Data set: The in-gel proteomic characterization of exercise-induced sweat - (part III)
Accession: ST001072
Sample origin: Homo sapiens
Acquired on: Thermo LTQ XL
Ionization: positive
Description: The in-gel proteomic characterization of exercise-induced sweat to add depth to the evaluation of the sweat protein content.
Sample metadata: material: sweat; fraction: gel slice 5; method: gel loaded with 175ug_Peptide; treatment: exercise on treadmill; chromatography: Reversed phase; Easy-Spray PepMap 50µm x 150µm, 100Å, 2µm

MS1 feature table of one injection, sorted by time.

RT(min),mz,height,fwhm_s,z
45.48,1500.202,5.8e4,39,1
45.48,1499.870,5.7e4,48,1
45.48,1496.884,5.5e4,48,1
45.48,1761.767,4.6e4,48,1
45.48,1494.879,4.1e4,48,1
45.48,1503.544,3.7e4,48,-
45.48,1514.521,3.4e4,39,-
45.48,1882.234,3.3e4,48,2
45.48,1504.213,3.3e4,66,-
45.48,1493.878,3.1e4,39,3
45.48,1514.187,2.8e4,57,-
45.48,1510.872,2.2e4,57,-
45.48,1615.709,2.2e4,57,1
45.48,528.193,2.1e4,75,-
45.65,1110.181,1.5e5,57,-
45.65,1115.982,1.1e5,122,1
45.65,1107.579,1.1e5,48,-
45.65,1142.597,1.0e5,38,-
45.65,685.230,5.1e4,48,-
45.65,1110.982,4.4e4,66,-
45.65,1896.735,3.8e4,38,-
45.65,1498.222,3.5e4,38,3
45.65,1147.348,3.4e4,66,-
45.65,1511.207,3.0e4,48,-
45.65,1516.195,2.8e4,66,-
45.65,1115.338,2.2e4,66,-
45.65,1508.526,2.2e4,57,3
45.65,1516.527,2.1e4,57,-
45.65,1017.545,1.9e4,94,-
45.65,454.156,1.8e4,39,-
45.65,698.262,1.7e4,66,-
45.79,1112.983,1.7e6,48,1
45.79,878.437,1.5e6,47,1
45.79,1112.783,1.4e6,48,1
45.79,1113.184,1.3e6,38,1
45.79,779.369,1.2e6,47,1
45.79,1113.384,8.2e5,38,-
45.79,1112.583,7.0e5,48,1
45.79,991.522,4.3e5,47,1
45.79,779.954,4.1e5,27,2
